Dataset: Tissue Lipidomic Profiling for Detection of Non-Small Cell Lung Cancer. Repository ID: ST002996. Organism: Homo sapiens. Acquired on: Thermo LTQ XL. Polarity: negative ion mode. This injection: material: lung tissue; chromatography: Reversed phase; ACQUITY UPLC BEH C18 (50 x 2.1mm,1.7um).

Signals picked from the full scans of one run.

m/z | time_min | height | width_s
204.0297 | 2.13 | 5.4e4 | 32
297.2436 | 2.15 | 1.5e5 | 12
505.3556 | 2.15 | 1.4e5 | 7
355.1585 | 2.15 | 1.3e5 | 9
431.1128 | 2.15 | 1.2e5 | 6
445.3326 | 2.15 | 1.1e5 | 7
275.0402 | 2.15 | 1.1e5 | 69
144.0444 | 2.15 | 9.1e4 | 183
430.1136 | 2.15 | 9.0e4 | 9
427.1145 | 2.15 | 8.4e4 | 5
412.3119 | 2.15 | 8.3e4 | 10
653.5538 | 2.15 | 7.4e4 | 5
266.0396 | 2.15 | 6.3e4 | 48
179.0453 | 2.15 | 5.8e4 | 28
465.3588 | 2.15 | 5.7e4 | 9
217.0724 | 2.15 | 5.2e4 | 19
259.0622 | 2.15 | 5.1e4 | 52
325.1845 | 2.17 | 5.8e5 | 11
265.1480 | 2.17 | 4.6e5 | 13
231.9313 | 2.17 | 3.9e5 | 16
187.9411 | 2.17 | 3.0e5 | 14
311.1689 | 2.17 | 3.0e5 | 13
413.3081 | 2.17 | 2.9e5 | 9
383.3169 | 2.17 | 2.4e5 | 9
447.3484 | 2.17 | 2.3e5 | 9
539.4322 | 2.17 | 2.1e5 | 11
189.0569 | 2.17 | 1.8e5 | 15
593.4794 | 2.17 | 1.8e5 | 10
216.0127 | 2.17 | 1.8e5 | 268
467.3743 | 2.17 | 1.7e5 | 9
433.1131 | 2.17 | 1.5e5 | 8
435.3487 | 2.17 | 1.5e5 | 8
639.5751 | 2.17 | 1.3e5 | 5
311.1158 | 2.17 | 1.3e5 | 13
397.3324 | 2.17 | 1.2e5 | 5
355.3218 | 2.17 | 1.1e5 | 7
449.3641 | 2.17 | 1.1e5 | 8
530.1774 | 2.17 | 1.1e5 | 25
236.1050 | 2.17 | 1.0e5 | 14
493.3903 | 2.17 | 1.0e5 | 10
367.2646 | 2.17 | 1.0e5 | 15
135.9698 | 2.17 | 9.6e4 | 26
519.4055 | 2.17 | 9.1e4 | 5
329.2489 | 2.17 | 8.8e4 | 7
931.5938 | 2.17 | 8.7e4 | 8
458.3313 | 2.17 | 8.5e4 | 6
432.1139 | 2.17 | 8.1e4 | 5
281.1047 | 2.17 | 7.9e4 | 11
237.0414 | 2.17 | 7.8e4 | 111
517.3898 | 2.17 | 7.8e4 | 8
191.0565 | 2.17 | 7.4e4 | 51
353.2004 | 2.17 | 7.3e4 | 15
327.2332 | 2.17 | 7.3e4 | 12
199.0254 | 2.17 | 6.9e4 | 27
308.0404 | 2.17 | 6.8e4 | 35
182.8607 | 2.17 | 6.7e4 | 25
501.1635 | 2.17 | 4.8e4 | 32
159.0383 | 2.17 | 4.7e4 | 35
242.1760 | 2.19 | 4.5e5 | 9
139.0059 | 2.19 | 3.7e5 | 11
478.3308 | 2.19 | 3.2e5 | 10
115.9194 | 2.19 | 3.1e5 | 19
165.0183 | 2.19 | 3.0e5 | 14
357.2801 | 2.19 | 2.2e5 | 9
265.0736 | 2.19 | 2.1e5 | 18
475.3279 | 2.19 | 2.0e5 | 8
596.3944 | 2.19 | 2.0e5 | 10
115.0023 | 2.19 | 1.5e5 | 15
433.3325 | 2.19 | 1.5e5 | 7
473.2827 | 2.19 | 1.4e5 | 14
473.3640 | 2.19 | 1.3e5 | 10
567.3541 | 2.19 | 1.2e5 | 9
432.3155 | 2.19 | 1.1e5 | 9
337.2057 | 2.19 | 9.6e4 | 8
591.4635 | 2.19 | 8.9e4 | 11
187.0370 | 2.19 | 8.8e4 | 9
297.1529 | 2.19 | 8.7e4 | 10
423.3483 | 2.19 | 8.7e4 | 8
135.0259 | 2.19 | 8.2e4 | 8
411.3483 | 2.19 | 7.5e4 | 8
321.2105 | 2.19 | 7.0e4 | 16
232.9313 | 2.19 | 6.7e4 | 9
311.2020 | 2.19 | 6.4e4 | 8
421.2270 | 2.19 | 6.4e4 | 10
241.0727 | 2.19 | 6.3e4 | 55
343.1310 | 2.19 | 6.2e4 | 9
221.0574 | 2.19 | 5.8e4 | 50
242.9433 | 2.19 | 5.4e4 | 12
277.0734 | 2.19 | 5.4e4 | 26
321.2200 | 2.19 | 5.3e4 | 8
274.0735 | 2.19 | 5.0e4 | 61
285.0456 | 2.19 | 4.8e4 | 13
158.9745 | 2.21 | 4.9e5 | 19
281.2486 | 2.21 | 3.7e5 | 9
248.0824 | 2.21 | 1.8e5 | 18
174.8282 | 2.21 | 1.4e5 | 17
459.1290 | 2.21 | 1.4e5 | 7
309.1745 | 2.21 | 1.3e5 | 13
266.0881 | 2.21 | 1.1e5 | 19
116.9272 | 2.21 | 1.0e5 | 16
